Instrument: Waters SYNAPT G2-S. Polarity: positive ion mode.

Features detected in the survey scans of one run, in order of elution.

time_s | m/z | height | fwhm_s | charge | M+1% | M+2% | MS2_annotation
672 | 654.4215 | 3.8e3 | 25 | - | - | - |
675 | 721.2812 | 4.9e3 | 29 | - | - | - |
675 | 687.4329 | 4.5e3 | 25 | - | - | - |
675 | 727.4785 | 4.3e3 | 37 | - | - | - |
692 | 738.4719 | 4.5e3 | 58 | - | - | - |
692 | 687.4485 | 4.2e3 | 37 | - | - | - |
692 | 754.4927 | 3.8e3 | 24 | - | - | - |
700 | 829.5251 | 1.2e4 | 12 | 1 | 61 | - |
700 | 685.4365 | 6.5e3 | 17 | - | - | - |
795 | 124.0874 | 1.7e4 | 38 | - | - | - |
799 | 103.9561 | 2.7e4 | 21 | - | - | - |
799 | 144.9826 | 1.8e4 | 21 | - | - | - |
799 | 105.9543 | 1.2e4 | 21 | - | - | - |
799 | 146.9808 | 7.2e3 | 26 | - | - | - |
799 | 359.2403 | 5.9e3 | 20 | - | - | - |
799 | 122.0969 | 4.7e3 | 13 | - | - | - |
804 | 230.1405 | 4.9e3 | 24 | - | - | - |
807 | 786.5988 | 2.7e5 | 14 | 1 | 44 | - | C44H85NO8P+
807 | 760.5832 | 2.2e5 | 14 | 1 | 44 | 12 | PC 34:1, C42H82NO8P [M+H]+
807 | 808.5806 | 1.8e5 | 14 | - | - | - |
807 | 782.5651 | 1.4e5 | 14 | 1 | 44 | - |
807 | 703.5732 | 9.1e4 | 26 | 1 | 44 | - |
807 | 725.5552 | 8.1e4 | 14 | - | - | - |
807 | 824.5537 | 6.7e4 | 14 | 1 | 50 | - |
807 | 798.5382 | 5.3e4 | 17 | 1 | 51 | - |
807 | 734.5682 | 3.9e4 | 14 | 1 | 55 | - |
807 | 810.5916 | 3.5e4 | 14 | 1 | 33 | - |
807 | 758.5668 | 2.3e4 | 21 | - | - | - |
807 | 806.5657 | 1.6e4 | 14 | - | - | - |
807 | 757.2958 | 5.8e3 | 29 | - | - | - |
807 | 848.5525 | 5.8e3 | 17 | - | - | - |
807 | 768.4962 | 5.8e3 | 24 | - | - | - |
807 | 744.4773 | 4.7e3 | 21 | - | - | - |
807 | 797.5181 | 4.4e3 | 26 | - | - | - |
820 | 113.9642 | 3.8e4 | 44 | 1 | 6 | - |
824 | 241.8838 | 7.5e3 | 20 | - | - | - |
824 | 213.8888 | 5.3e3 | 20 | - | - | - |
824 | 184.8851 | 4.5e3 | 20 | - | - | - |
828 | 131.9302 | 9.7e3 | 17 | - | - | - |
828 | 133.9284 | 5.8e3 | 17 | - | - | - |
